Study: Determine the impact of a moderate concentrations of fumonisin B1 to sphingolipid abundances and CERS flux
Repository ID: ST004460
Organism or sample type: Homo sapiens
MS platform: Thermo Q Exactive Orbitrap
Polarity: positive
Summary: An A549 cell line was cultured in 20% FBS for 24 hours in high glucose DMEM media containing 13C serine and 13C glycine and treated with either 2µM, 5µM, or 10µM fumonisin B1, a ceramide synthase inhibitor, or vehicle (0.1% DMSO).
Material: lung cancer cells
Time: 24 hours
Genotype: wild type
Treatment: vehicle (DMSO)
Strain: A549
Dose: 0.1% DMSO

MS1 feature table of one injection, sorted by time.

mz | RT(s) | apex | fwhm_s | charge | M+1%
1614.241 | 749 | 3.5e5 | 4 | - | -
910.631 | 749 | 2.5e5 | 3 | - | -
938.665 | 749 | 2.5e5 | 7 | - | -
842.603 | 749 | 2.2e5 | 7 | - | -
846.670 | 750 | 6.3e5 | 5 | - | -
806.569 | 750 | 3.4e5 | 3 | - | -
1549.198 | 750 | 1.1e6 | 7 | - | -
893.779 | 750 | 6.9e5 | 5 | 1 | 65
637.556 | 750 | 6.3e5 | 10 | - | -
781.587 | 750 | 6.3e5 | 4 | - | -
738.543 | 750 | 4.5e5 | 5 | - | -
1505.172 | 750 | 4.3e5 | 5 | - | -
1507.148 | 750 | 4.3e5 | 4 | - | -
800.598 | 750 | 2.4e5 | 3 | - | -
1598.209 | 751 | 7.8e5 | 6 | - | -
1584.189 | 751 | 7.7e5 | 7 | 1 | 96
1544.153 | 751 | 6.0e5 | 5 | - | -
1599.281 | 751 | 5.3e5 | 4 | 1 | 117
784.527 | 751 | 4.5e5 | 6 | - | -
575.540 | 751 | 4.1e5 | 7 | - | -
791.344 | 751 | 2.4e5 | 8 | - | -
655.567 | 752 | 1.1e6 | 6 | 1 | 59
1587.209 | 752 | 5.0e5 | 8 | - | -
1542.139 | 752 | 3.1e5 | 4 | 1 | 121
736.577 | 752 | 3.0e5 | 9 | - | -
1610.245 | 752 | 2.7e5 | 6 | - | -
537.536 | 752 | 2.5e5 | 12 | - | -
808.639 | 752 | 2.1e5 | 3 | - | -
1504.167 | 752 | 5.4e5 | 5 | - | -
1559.237 | 752 | 4.5e5 | 5 | - | -
973.805 | 752 | 3.4e5 | 9 | - | -
378.212 | 752 | 3.0e5 | 59 | - | -
846.602 | 752 | 3.0e5 | 5 | - | -
819.375 | 752 | 2.9e5 | 4 | - | -
1462.121 | 752 | 2.6e5 | 4 | - | -
1602.243 | 753 | 1.8e6 | 5 | 1 | 114
489.416 | 753 | 4.8e5 | 23 | - | -
988.730 | 753 | 4.5e5 | 5 | 1 | 68
775.322 | 753 | 4.2e5 | 8 | - | -
603.535 | 753 | 3.8e5 | 15 | - | -
752.640 | 753 | 3.7e5 | 6 | - | -
730.565 | 753 | 3.0e5 | 2 | - | -
1652.258 | 753 | 2.9e5 | 3 | - | -
628.539 | 753 | 2.5e5 | 13 | - | -
802.349 | 753 | 1.3e6 | 4 | 1 | 35
818.567 | 753 | 5.8e5 | 6 | 1 | 45
928.745 | 753 | 3.9e5 | 10 | - | -
639.572 | 753 | 3.9e5 | 4 | - | -
705.582 | 753 | 2.5e5 | 5 | - | -
1561.194 | 754 | 1.3e6 | 9 | 1 | 72
589.481 | 754 | 7.5e5 | 8 | - | -
739.546 | 754 | 2.6e5 | 3 | - | -
578.523 | 754 | 1.9e5 | 25 | - | -
800.644 | 754 | 1.8e5 | 5 | - | -
766.575 | 754 | 1.9e6 | 13 | 1 | 58
761.653 | 754 | 1.7e6 | 5 | 1 | 48
1582.177 | 754 | 3.3e5 | 6 | 1 | 102
831.665 | 754 | 3.2e5 | 4 | 1 | 64
766.693 | 754 | 2.8e5 | 23 | - | -
660.309 | 754 | 2.0e5 | 20 | - | -
794.569 | 755 | 1.9e6 | 9 | 1 | 55
852.589 | 755 | 9.8e5 | 8 | 1 | 47
1628.254 | 755 | 6.6e5 | 12 | 1 | 83
844.620 | 755 | 6.2e5 | 6 | 1 | 39
832.585 | 755 | 3.7e5 | 10 | - | -
820.586 | 755 | 3.6e5 | 6 | - | -
781.639 | 755 | 3.0e5 | 6 | - | -
1653.262 | 755 | 2.4e5 | 5 | - | -
719.543 | 755 | 2.0e5 | 16 | - | -
943.716 | 755 | 1.9e5 | 12 | - | -
840.709 | 755 | 3.5e5 | 8 | - | -
802.573 | 755 | 2.3e5 | 3 | - | -
1550.150 | 756 | 2.4e5 | 7 | - | -
1523.124 | 756 | 2.2e5 | 3 | - | -
1477.081 | 756 | 2.1e5 | 4 | - | -
612.182 | 756 | 1.9e5 | 17 | - | -
658.541 | 756 | 1.4e6 | 5 | 1 | 52
833.703 | 756 | 8.7e5 | 6 | 1 | 45
887.634 | 756 | 4.7e5 | 14 | - | -
927.742 | 756 | 4.2e5 | 10 | - | -
643.567 | 756 | 3.5e5 | 5 | - | -
311.258 | 756 | 2.1e5 | 10 | - | -
972.736 | 756 | 2.1e5 | 5 | - | -
604.539 | 756 | 1.6e5 | 4 | - | -
641.515 | 757 | 4.0e5 | 5 | - | -
882.278 | 757 | 3.0e5 | 14 | - | -
832.621 | 757 | 2.0e5 | 5 | - | -
828.693 | 757 | 1.9e5 | 4 | - | -
699.664 | 757 | 1.7e5 | 7 | - | -
982.272 | 757 | 1.9e6 | 5 | 1 | 37
825.648 | 757 | 8.9e5 | 8 | - | -
1020.348 | 757 | 6.4e5 | 4 | 1 | 43
663.495 | 757 | 4.6e5 | 5 | 1 | 65
313.274 | 757 | 4.5e5 | 7 | - | -
806.569 | 757 | 4.0e5 | 7 | - | -
743.579 | 757 | 3.8e5 | 12 | - | -
1570.210 | 757 | 3.3e5 | 4 | - | -
694.708 | 757 | 3.3e5 | 7 | 1 | 62
790.575 | 757 | 3.2e5 | 4 | - | -
661.616 | 757 | 2.7e5 | 17 | - | -
998.246 | 757 | 2.5e5 | 4 | - | -
623.504 | 757 | 2.4e5 | 4 | - | -
704.579 | 757 | 2.0e5 | 4 | - | -
884.614 | 757 | 1.6e5 | 4 | - | -
1294.367 | 758 | 9.5e5 | 4 | 1 | 112
854.729 | 758 | 3.9e5 | 21 | - | -
785.627 | 758 | 3.8e5 | 10 | - | -
590.484 | 758 | 2.9e5 | 7 | - | -
1544.195 | 758 | 2.2e5 | 2 | - | -
613.556 | 758 | 9.2e5 | 7 | - | -
886.631 | 758 | 8.7e5 | 13 | - | -
936.803 | 758 | 3.0e5 | 15 | - | -
854.655 | 758 | 2.6e5 | 7 | - | -
1551.154 | 758 | 2.0e5 | 5 | 1 | 97
1508.143 | 758 | 1.9e5 | 4 | - | -
1590.183 | 758 | 1.7e5 | 5 | - | -
659.671 | 758 | 1.5e5 | 4 | - | -
742.576 | 759 | 7.4e5 | 10 | - | -
790.679 | 759 | 5.5e5 | 6 | - | -
798.541 | 759 | 5.0e5 | 6 | 1 | 51
827.654 | 759 | 3.4e5 | 6 | - | -
809.651 | 759 | 2.7e5 | 5 | - | -
559.494 | 759 | 2.2e5 | 18 | - | -
778.656 | 759 | 3.4e5 | 5 | 1 | 52
800.600 | 759 | 2.3e5 | 3 | - | -
793.594 | 759 | 2.1e5 | 12 | - | -
874.631 | 759 | 2.0e5 | 6 | - | -
677.681 | 759 | 1.5e5 | 5 | - | -
914.665 | 760 | 6.2e5 | 14 | - | -
795.635 | 760 | 3.4e5 | 6 | - | -
517.447 | 760 | 3.2e5 | 17 | - | -
1056.278 | 760 | 2.7e5 | 5 | - | -
707.542 | 760 | 1.7e5 | 23 | - | -
764.641 | 760 | 1.7e5 | 4 | - | -
610.541 | 760 | 1.8e6 | 9 | 1 | 42
852.648 | 760 | 1.4e6 | 8 | 1 | 45
622.605 | 760 | 5.6e5 | 5 | 1 | 29
602.588 | 760 | 2.3e5 | 5 | - | -
790.561 | 760 | 1.6e5 | 16 | - | -
575.504 | 761 | 1.6e6 | 10 | 1 | 44
620.598 | 761 | 9.9e5 | 5 | 1 | 51
639.497 | 761 | 2.6e5 | 5 | - | -
926.802 | 761 | 1.5e5 | 6 | - | -
802.668 | 761 | 1.6e6 | 4 | - | -
786.638 | 761 | 6.8e5 | 10 | 1 | 50
823.660 | 761 | 4.6e5 | 6 | - | -
808.622 | 761 | 3.0e5 | 15 | 1 | 48
1058.276 | 761 | 2.3e5 | 7 | 1 | 53
821.652 | 762 | 1.8e6 | 7 | - | -
634.541 | 762 | 6.7e5 | 4 | 1 | 39
1174.781 | 762 | 2.2e5 | 4 | 1 | 74
617.515 | 762 | 2.1e5 | 4 | - | -
1057.278 | 762 | 2.0e5 | 8 | - | -
834.637 | 762 | 2.0e5 | 10 | - | -
673.650 | 762 | 1.9e5 | 7 | - | -
599.505 | 762 | 1.6e5 | 4 | - | -
870.705 | 762 | 1.5e5 | 6 | - | -
615.497 | 762 | 8.4e5 | 9 | - | -
726.543 | 762 | 7.7e5 | 5 | 1 | 44
1152.800 | 762 | 6.9e5 | 5 | 1 | 59
757.596 | 762 | 4.3e5 | 3 | - | -
915.668 | 762 | 4.2e5 | 13 | - | -
563.541 | 762 | 3.9e5 | 5 | 1 | 44
692.692 | 762 | 3.3e5 | 7 | - | -
675.666 | 762 | 3.3e5 | 13 | 1 | 57
572.525 | 762 | 3.1e5 | 9 | - | -
854.673 | 762 | 2.4e5 | 10 | - | -
748.528 | 762 | 1.9e5 | 9 | - | -
815.553 | 762 | 1.5e5 | 14 | - | -
537.489 | 763 | 5.0e5 | 6 | 1 | 34
339.290 | 763 | 4.4e5 | 15 | - | -
775.605 | 763 | 3.4e5 | 9 | - | -
601.487 | 763 | 2.5e5 | 20 | - | -
845.587 | 763 | 1.5e5 | 5 | - | -
822.602 | 764 | 1.9e6 | 7 | 1 | 59
531.463 | 764 | 5.9e5 | 21 | 1 | 46
689.512 | 764 | 3.5e5 | 6 | 1 | 38
846.589 | 764 | 2.0e5 | 7 | - | -
684.557 | 764 | 1.0e6 | 5 | 1 | 52
837.686 | 764 | 7.6e5 | 8 | 1 | 60
912.647 | 764 | 5.7e5 | 8 | 1 | 55
853.670 | 764 | 4.0e5 | 11 | - | -
616.500 | 764 | 3.5e5 | 9 | - | -
828.684 | 765 | 1.6e6 | 9 | - | -
849.661 | 765 | 8.1e5 | 11 | - | -
619.567 | 765 | 4.8e5 | 6 | - | -
999.822 | 765 | 4.8e5 | 23 | - | -
506.443 | 765 | 3.4e5 | 22 | - | -
667.531 | 765 | 3.0e5 | 5 | - | -
681.582 | 765 | 2.8e5 | 8 | 1 | 54
851.781 | 765 | 2.6e5 | 23 | - | -
706.576 | 765 | 1.8e6 | 5 | 1 | 53
850.666 | 765 | 9.1e5 | 10 | - | -
809.670 | 765 | 8.5e5 | 10 | - | -
648.621 | 765 | 4.1e5 | 4 | 1 | 38
844.585 | 765 | 2.9e5 | 8 | - | -
782.285 | 765 | 2.8e5 | 25 | - | -
1030.670 | 765 | 1.7e5 | 4 | 1 | 88
810.638 | 766 | 3.3e5 | 9 | 1 | 45
822.654 | 766 | 2.1e5 | 4 | - | -
853.726 | 767 | 6.4e5 | 22 | - | -
622.650 | 767 | 5.3e5 | 6 | 1 | 52
774.601 | 767 | 5.1e5 | 5 | - | -
689.645 | 767 | 4.8e5 | 9 | 1 | 64
899.646 | 767 | 4.5e5 | 9 | 1 | 50
852.667 | 767 | 4.4e5 | 7 | - | -
875.658 | 767 | 4.4e5 | 10 | 1 | 80
503.431 | 767 | 3.2e5 | 26 | - | -
310.311 | 767 | 2.8e5 | 6 | - | -
620.570 | 767 | 2.6e5 | 7 | - | -
926.804 | 767 | 1.5e5 | 8 | - | -
605.624 | 767 | 7.9e5 | 6 | 1 | 44
806.608 | 767 | 3.6e5 | 7 | - | -
1506.122 | 767 | 1.9e5 | 5 | - | -
603.523 | 767 | 1.9e5 | 4 | - | -
492.427 | 767 | 1.7e5 | 15 | - | -
807.664 | 768 | 4.5e5 | 5 | - | -
618.582 | 768 | 2.1e5 | 4 | - | -
896.636 | 768 | 2.0e5 | 5 | - | -
996.311 | 768 | 1.5e5 | 3 | - | -
851.663 | 768 | 9.5e5 | 12 | - | -
1460.145 | 768 | 7.0e5 | 4 | 1 | 112
905.354 | 768 | 6.9e5 | 4 | 1 | 37
805.642 | 768 | 2.8e5 | 9 | - | -
768.531 | 768 | 2.8e5 | 5 | - | -
1000.825 | 768 | 2.7e5 | 13 | - | -
1087.159 | 768 | 2.0e5 | 2 | - | -
660.557 | 769 | 1.4e6 | 5 | 1 | 45
888.327 | 769 | 1.2e6 | 5 | 1 | 32
810.756 | 769 | 6.8e5 | 15 | 1 | 54
874.654 | 769 | 6.7e5 | 7 | - | -
643.530 | 769 | 5.4e5 | 5 | 1 | 47
879.670 | 769 | 4.5e5 | 13 | 1 | 25
1482.127 | 769 | 3.9e5 | 4 | 1 | 91
503.108 | 769 | 2.4e5 | 4 | - | -
1518.184 | 769 | 2.2e5 | 6 | - | -
625.520 | 769 | 1.7e5 | 9 | - | -
862.631 | 769 | 1.4e6 | 14 | 1 | 56
940.680 | 769 | 3.4e5 | 7 | 1 | 54
903.681 | 769 | 3.1e5 | 9 | - | -
869.700 | 769 | 2.1e5 | 21 | - | -
462.298 | 769 | 1.7e5 | 3 | - | -
1532.142 | 769 | 1.6e5 | 2 | - | -
808.668 | 770 | 1.7e6 | 10 | - | -
665.512 | 770 | 4.6e5 | 5 | 1 | 62
639.572 | 770 | 4.1e5 | 6 | 1 | 62
848.618 | 770 | 4.1e5 | 7 | 1 | 63
392.293 | 770 | 3.6e5 | 6 | - | -
1510.161 | 770 | 3.1e5 | 5 | 1 | 94
664.624 | 770 | 2.0e5 | 4 | - | -
767.696 | 770 | 1.8e5 | 10 | - | -
640.318 | 770 | 1.5e5 | 8 | - | -
802.573 | 770 | 1.4e6 | 6 | 1 | 40
825.685 | 770 | 1.2e6 | 8 | - | -
1194.068 | 770 | 9.7e5 | 4 | 1 | 86
586.546 | 770 | 6.7e5 | 5 | - | -
598.541 | 770 | 6.0e5 | 5 | - | -
602.567 | 770 | 6.0e5 | 5 | - | -
646.614 | 770 | 5.6e5 | 10 | 1 | 49
607.521 | 770 | 3.0e5 | 5 | - | -
754.537 | 770 | 1.6e5 | 9 | - | -
848.659 | 771 | 1.4e6 | 10 | - | -
480.514 | 771 | 1.0e6 | 6 | 1 | 39
624.502 | 771 | 9.1e5 | 5 | 1 | 34
563.504 | 771 | 6.3e5 | 6 | 1 | 41
567.529 | 771 | 6.2e5 | 5 | - | -
1189.112 | 771 | 3.3e5 | 3 | 1 | 68
847.666 | 771 | 2.2e5 | 6 | - | -
824.556 | 771 | 2.1e5 | 7 | - | -
904.682 | 771 | 1.8e5 | 29 | - | -
766.656 | 771 | 5.5e5 | 5 | 1 | 65
855.695 | 771 | 2.9e5 | 9 | 1 | 66
750.734 | 771 | 2.6e5 | 6 | - | -
1158.787 | 771 | 2.5e5 | 5 | 1 | 105
615.571 | 771 | 2.1e5 | 12 | - | -
784.668 | 772 | 1.3e6 | 6 | 1 | 64
762.601 | 772 | 8.5e5 | 8 | - | -
806.649 | 772 | 6.8e5 | 5 | 1 | 45
768.663 | 772 | 6.5e5 | 5 | 1 | 38
636.557 | 772 | 5.9e5 | 7 | 1 | 44
1136.805 | 772 | 5.6e5 | 5 | 1 | 80
599.545 | 772 | 2.3e5 | 5 | - | -
644.598 | 772 | 2.2e5 | 5 | - | -
717.677 | 772 | 1.7e5 | 8 | - | -
850.629 | 772 | 5.1e5 | 6 | 1 | 56
591.572 | 772 | 4.2e5 | 5 | 1 | 47
606.610 | 772 | 2.2e5 | 5 | - | -
642.515 | 772 | 1.7e5 | 3 | - | -
1122.775 | 772 | 1.5e5 | 6 | - | -
732.591 | 773 | 1.7e6 | 4 | 1 | 57
752.714 | 773 | 3.4e5 | 12 | - | -
956.578 | 773 | 2.6e5 | 8 | 1 | 87
641.512 | 773 | 2.2e5 | 8 | - | -
846.637 | 773 | 1.4e6 | 5 | 1 | 61
657.582 | 773 | 5.4e5 | 6 | 1 | 50
953.758 | 773 | 1.7e5 | 8 | - | -
800.557 | 773 | 1.5e5 | 6 | - | -
804.592 | 774 | 1.0e6 | 5 | 1 | 53
820.584 | 774 | 5.4e5 | 5 | 1 | 65
601.520 | 774 | 3.1e5 | 6 | - | -
910.787 | 774 | 2.8e5 | 13 | 1 | 62
645.582 | 774 | 1.5e5 | 5 | - | -
751.738 | 774 | 1.5e5 | 4 | - | -
916.680 | 775 | 9.2e5 | 7 | 1 | 50
827.631 | 775 | 5.2e5 | 5 | - | -
827.692 | 775 | 4.8e5 | 6 | - | -
867.610 | 775 | 2.7e5 | 7 | 1 | 80
939.551 | 775 | 2.6e5 | 7 | 1 | 76
839.661 | 775 | 2.4e5 | 4 | - | -
903.743 | 775 | 1.9e5 | 12 | - | -
391.284 | 775 | 1.7e5 | 45 | - | -
879.743 | 775 | 1.5e5 | 3 | - | -
834.671 | 775 | 9.2e5 | 5 | - | -
792.670 | 775 | 8.4e5 | 5 | 1 | 62
832.664 | 775 | 7.7e5 | 5 | 1 | 66
802.689 | 775 | 6.0e5 | 5 | - | -
630.619 | 775 | 5.0e5 | 5 | 1 | 49
1012.728 | 775 | 3.1e5 | 6 | 1 | 75
896.636 | 775 | 1.8e5 | 8 | - | -
810.683 | 776 | 1.9e6 | 5 | 1 | 58
990.746 | 776 | 1.1e6 | 5 | 1 | 59
803.693 | 776 | 1.1e6 | 5 | 1 | 40
794.678 | 776 | 1.0e6 | 5 | 1 | 49
783.611 | 776 | 5.3e5 | 5 | 1 | 45
758.596 | 776 | 4.1e5 | 12 | - | -
648.629 | 776 | 2.6e5 | 4 | - | -
826.659 | 776 | 2.2e5 | 6 | - | -
771.640 | 776 | 2.1e5 | 4 | - | -
888.646 | 776 | 8.5e5 | 10 | 1 | 55
826.626 | 776 | 5.2e5 | 7 | - | -
748.586 | 776 | 3.6e5 | 5 | - | -
972.735 | 776 | 3.4e5 | 4 | 1 | 45
698.255 | 777 | 9.6e5 | 5 | 1 | 59
762.636 | 777 | 4.3e5 | 7 | 1 | 49
823.664 | 777 | 2.8e5 | 3 | - | -
600.520 | 777 | 2.2e5 | 13 | - | -
757.595 | 777 | 1.3e6 | 12 | - | -
793.641 | 777 | 2.4e5 | 5 | - | -
828.693 | 777 | 2.0e5 | 5 | - | -
1543.251 | 777 | 1.7e5 | 3 | - | -
1567.249 | 777 | 1.7e5 | 5 | 1 | 83
669.546 | 777 | 1.5e5 | 5 | - | -
860.697 | 778 | 3.1e5 | 7 | - | -
749.588 | 778 | 2.5e5 | 5 | - | -
1648.345 | 778 | 1.9e5 | 4 | - | -
780.553 | 778 | 1.8e5 | 6 | - | -
836.595 | 778 | 1.7e5 | 10 | - | -
1626.365 | 778 | 8.5e5 | 5 | - | -
1600.349 | 778 | 4.4e5 | 4 | 1 | 105
869.674 | 778 | 3.6e5 | 8 | - | -
1604.310 | 778 | 2.2e5 | 4 | 1 | 109
399.251 | 778 | 1.8e5 | 19 | - | -
846.705 | 778 | 1.7e5 | 5 | - | -
704.516 | 778 | 1.7e5 | 44 | - | -
796.667 | 779 | 1.8e6 | 5 | 1 | 48
853.648 | 779 | 1.5e6 | 6 | 1 | 36
1627.366 | 779 | 1.4e6 | 4 | 1 | 124
821.734 | 779 | 1.1e6 | 6 | - | -
1077.311 | 779 | 7.4e5 | 5 | 1 | 32
634.613 | 779 | 6.0e5 | 5 | 1 | 48
1651.352 | 779 | 5.4e5 | 4 | 1 | 59
1635.420 | 779 | 4.2e5 | 4 | 1 | 94
1243.009 | 779 | 3.6e5 | 5 | 2 | 134
870.636 | 779 | 3.4e5 | 10 | - | -
770.606 | 779 | 3.3e5 | 7 | - | -
1230.503 | 779 | 3.2e5 | 4 | 2 | 83
1234.027 | 779 | 3.1e5 | 4 | - | -
1593.266 | 779 | 2.8e5 | 6 | 1 | 125
321.174 | 779 | 2.7e5 | 144 | - | -
776.593 | 779 | 2.6e5 | 6 | - | -
589.519 | 779 | 2.5e5 | 10 | - | -
843.696 | 779 | 1.9e5 | 12 | - | -
1650.853 | 779 | 1.6e5 | 4 | - | -
851.642 | 779 | 1.3e6 | 7 | 1 | 69
506.530 | 779 | 9.8e5 | 5 | 1 | 37
1368.385 | 779 | 7.9e5 | 5 | 1 | 97
1060.284 | 779 | 5.2e5 | 4 | 1 | 50
1649.348 | 779 | 3.6e5 | 4 | 1 | 109
748.576 | 779 | 3.4e5 | 11 | - | -
1569.265 | 779 | 2.4e5 | 5 | 1 | 69
624.557 | 779 | 2.1e5 | 10 | - | -
734.527 | 779 | 1.7e5 | 56 | - | -
1370.383 | 780 | 1.1e6 | 5 | 1 | 72
1248.543 | 780 | 1.7e5 | 4 | - | -
778.599 | 780 | 1.7e5 | 7 | - | -
837.172 | 780 | 3.1e5 | 7 | - | -
1440.318 | 780 | 2.3e5 | 4 | 1 | 103
748.542 | 780 | 2.0e5 | 13 | - | -
871.637 | 780 | 1.8e5 | 8 | - | -
660.490 | 780 | 1.6e5 | 8 | - | -
706.539 | 781 | 2.2e5 | 10 | - | -
919.678 | 781 | 1.8e5 | 4 | - | -
591.621 | 781 | 1.5e6 | 5 | 1 | 40
665.598 | 781 | 5.1e5 | 5 | 1 | 49
1462.302 | 781 | 4.8e5 | 4 | 1 | 100
1254.276 | 781 | 3.9e5 | 3 | 1 | 78
792.568 | 781 | 1.8e5 | 28 | - | -
868.729 | 781 | 1.8e5 | 11 | - | -
804.638 | 781 | 1.5e5 | 6 | - | -
608.625 | 782 | 1.9e6 | 5 | - | -
